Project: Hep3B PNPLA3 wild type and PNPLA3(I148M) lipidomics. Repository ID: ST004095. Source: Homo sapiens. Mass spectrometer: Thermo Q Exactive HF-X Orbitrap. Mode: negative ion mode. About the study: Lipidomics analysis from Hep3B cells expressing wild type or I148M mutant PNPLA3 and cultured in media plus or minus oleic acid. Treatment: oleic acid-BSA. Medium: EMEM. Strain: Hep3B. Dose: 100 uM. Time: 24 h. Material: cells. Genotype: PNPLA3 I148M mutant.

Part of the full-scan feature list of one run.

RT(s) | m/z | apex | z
579 | 356.144 | 4.6e4 | -
580 | 935.588 | 6.2e4 | -
580 | 892.601 | 5.8e4 | -
580 | 960.519 | 4.5e4 | -
581 | 874.561 | 2.9e5 | 1
581 | 1019.222 | 4.5e4 | -
582 | 843.520 | 2.2e5 | 1
582 | 922.483 | 6.6e4 | -
582 | 1020.223 | 5.2e4 | -
582 | 1040.461 | 4.0e4 | -
583 | 952.235 | 1.6e5 | 1
583 | 951.235 | 1.3e5 | -
583 | 910.505 | 1.3e5 | 1
584 | 854.497 | 1.7e5 | 1
584 | 782.498 | 6.9e4 | -
584 | 242.994 | 5.4e4 | -
584 | 223.028 | 4.9e4 | -
585 | 573.416 | 1.6e5 | 1
585 | 892.532 | 1.5e5 | -
586 | 1084.663 | 3.9e5 | 1
586 | 765.576 | 9.0e4 | 1
586 | 771.575 | 6.9e4 | -
587 | 925.507 | 3.6e5 | 1
587 | 793.503 | 1.9e5 | 1
587 | 780.519 | 1.5e5 | 1
587 | 993.493 | 1.3e5 | -
587 | 1587.048 | 9.9e4 | 1
587 | 681.615 | 9.2e4 | -
587 | 1038.659 | 6.6e4 | -
587 | 842.558 | 6.0e4 | -
587 | 1463.081 | 5.9e4 | 1
588 | 1225.743 | 1.8e5 | 1
588 | 1339.734 | 1.2e5 | 1
588 | 774.926 | 5.0e4 | -
589 | 214.415 | 1.3e5 | -
589 | 904.487 | 9.2e4 | 1
589 | 207.088 | 7.8e4 | -
589 | 804.481 | 1.1e5 | 1
589 | 900.577 | 9.7e4 | -
589 | 863.508 | 8.5e4 | -
591 | 829.593 | 9.1e4 | -
591 | 302.829 | 8.6e4 | -
591 | 778.542 | 6.7e4 | -
591 | 203.060 | 5.3e4 | -
592 | 474.286 | 7.8e4 | -
592 | 1149.467 | 6.8e4 | -
592 | 210.884 | 5.9e4 | -
593 | 299.919 | 2.7e5 | -
593 | 214.412 | 2.3e5 | -
593 | 1087.495 | 1.5e5 | 1
593 | 901.506 | 1.4e5 | -
593 | 1081.478 | 1.4e5 | -
593 | 1790.053 | 1.3e5 | 1
593 | 1572.083 | 1.1e5 | 1
593 | 719.527 | 6.4e4 | -
593 | 1640.077 | 6.1e4 | -
593 | 224.880 | 5.6e4 | -
594 | 1013.492 | 2.6e5 | 1
594 | 875.935 | 2.2e5 | -
594 | 891.234 | 2.2e5 | -
594 | 1613.064 | 2.1e5 | 1
594 | 884.436 | 2.0e5 | -
594 | 214.415 | 1.9e5 | -
594 | 764.524 | 1.7e5 | -
594 | 839.619 | 1.6e5 | 1
594 | 727.648 | 1.5e5 | -
594 | 220.889 | 1.0e5 | -
594 | 220.883 | 1.0e5 | -
594 | 221.135 | 8.3e4 | -
594 | 221.140 | 8.2e4 | -
594 | 409.311 | 6.1e4 | -
595 | 860.590 | 2.1e5 | 1
595 | 743.634 | 7.4e4 | -
595 | 847.537 | 6.8e4 | -
595 | 227.092 | 6.4e4 | -
596 | 1019.509 | 3.9e5 | 1
596 | 747.617 | 2.4e5 | -
596 | 1082.483 | 9.7e4 | -
596 | 787.475 | 7.8e4 | -
596 | 1155.485 | 6.3e4 | -
596 | 922.611 | 1.8e5 | 1
596 | 837.549 | 1.3e5 | -
596 | 744.596 | 5.5e4 | -
596 | 710.478 | 5.2e4 | -
596 | 202.928 | 5.0e4 | -
598 | 754.465 | 1.6e5 | 1
598 | 850.486 | 6.6e4 | -
598 | 232.986 | 6.4e4 | -
598 | 737.579 | 5.7e4 | -
599 | 763.563 | 2.4e5 | 1
599 | 804.478 | 1.6e5 | -
599 | 664.477 | 9.8e4 | 1
599 | 756.520 | 7.2e4 | -
599 | 822.453 | 6.5e4 | -
599 | 816.437 | 4.9e4 | -
599 | 901.581 | 4.8e4 | -
600 | 718.483 | 3.1e5 | -
600 | 836.544 | 2.2e5 | -
600 | 300.096 | 8.1e4 | -
600 | 977.537 | 5.6e4 | -
600 | 676.493 | 5.3e4 | -
600 | 384.935 | 4.6e4 | -
600 | 842.634 | 4.4e4 | -
601 | 740.525 | 1.1e5 | -
601 | 329.033 | 7.2e4 | -
601 | 773.521 | 5.1e4 | -
602 | 529.390 | 8.2e4 | -
602 | 936.520 | 6.3e4 | -
602 | 242.994 | 5.3e4 | -
603 | 747.566 | 3.1e5 | -
603 | 264.934 | 4.1e4 | -
604 | 1297.765 | 1.2e5 | 1
605 | 759.562 | 3.4e5 | 1
605 | 862.559 | 2.0e5 | -
605 | 780.481 | 1.6e5 | 1
605 | 1109.696 | 1.0e5 | 1
605 | 927.523 | 9.6e4 | -
605 | 966.471 | 7.9e4 | -
605 | 741.527 | 6.8e4 | -
605 | 848.468 | 5.4e4 | -
605 | 271.228 | 4.6e4 | -
605 | 333.095 | 4.0e4 | -
605 | 748.489 | 3.8e5 | 1
605 | 830.495 | 3.4e5 | 1
605 | 785.537 | 2.3e5 | 1
605 | 730.548 | 2.2e5 | 1
605 | 868.532 | 1.5e5 | -
605 | 879.580 | 5.8e4 | -
605 | 239.092 | 4.6e4 | -
605 | 203.060 | 4.3e4 | -
605 | 229.144 | 4.3e4 | -
606 | 892.467 | 8.4e4 | -
606 | 877.504 | 6.0e4 | -
606 | 248.953 | 5.1e4 | -
606 | 792.532 | 4.9e4 | -
606 | 239.129 | 4.0e4 | -
607 | 863.563 | 1.1e5 | -
607 | 899.487 | 9.5e4 | -
607 | 954.504 | 7.9e4 | 1
607 | 736.587 | 6.7e4 | -
607 | 1588.057 | 6.2e4 | -
607 | 206.141 | 4.8e4 | -
607 | 454.435 | 4.7e4 | -
607 | 780.518 | 4.3e4 | -
608 | 960.520 | 1.8e5 | 1
608 | 1022.490 | 5.9e4 | -
608 | 743.634 | 4.1e4 | -
609 | 1848.213 | 1.0e5 | 1
609 | 551.480 | 5.8e4 | -
609 | 206.136 | 5.1e4 | -
609 | 824.120 | 4.6e4 | -
610 | 878.577 | 9.4e4 | -
610 | 812.524 | 7.6e4 | -
610 | 1063.691 | 6.9e4 | 1
610 | 951.521 | 5.1e4 | -
610 | 1198.627 | 4.6e4 | -
611 | 894.540 | 9.1e4 | -
611 | 1058.640 | 7.2e4 | 1
611 | 313.239 | 4.9e4 | -
612 | 1204.643 | 9.8e4 | 1
612 | 744.498 | 5.7e4 | -
613 | 813.491 | 1.1e5 | -
613 | 920.554 | 8.7e4 | -
613 | 723.508 | 4.0e4 | -
614 | 895.534 | 1.4e5 | -
614 | 986.535 | 1.0e5 | 1
614 | 719.536 | 5.0e4 | -
615 | 918.548 | 3.8e5 | 1
615 | 871.534 | 2.7e5 | 1
616 | 791.544 | 9.7e4 | -
616 | 838.539 | 8.9e4 | -
616 | 896.541 | 8.3e4 | -
616 | 206.972 | 6.2e4 | -
617 | 872.467 | 1.5e5 | 1
617 | 866.450 | 1.3e5 | -
617 | 1542.053 | 1.0e5 | 1
617 | 736.855 | 7.3e4 | -
617 | 742.352 | 5.9e4 | -
617 | 242.176 | 4.2e4 | -
618 | 344.979 | 7.4e4 | -
618 | 239.092 | 6.4e4 | -
618 | 764.607 | 4.8e4 | -
619 | 702.508 | 8.8e4 | -
619 | 730.697 | 5.6e4 | -
620 | 735.582 | 2.4e5 | -
620 | 674.477 | 1.6e5 | -
620 | 1500.003 | 1.1e5 | -
620 | 297.162 | 7.1e4 | -
622 | 815.507 | 2.3e5 | 1
622 | 708.518 | 1.0e5 | -
622 | 1568.070 | 8.9e4 | 1
622 | 966.470 | 7.2e4 | -
623 | 898.483 | 3.2e5 | 1
623 | 815.652 | 2.6e5 | 1
623 | 762.884 | 1.4e5 | -
623 | 876.496 | 1.4e5 | -
623 | 801.614 | 7.6e4 | -
623 | 1526.022 | 3.2e5 | 1
623 | 876.576 | 1.6e5 | -
623 | 221.154 | 9.5e4 | -
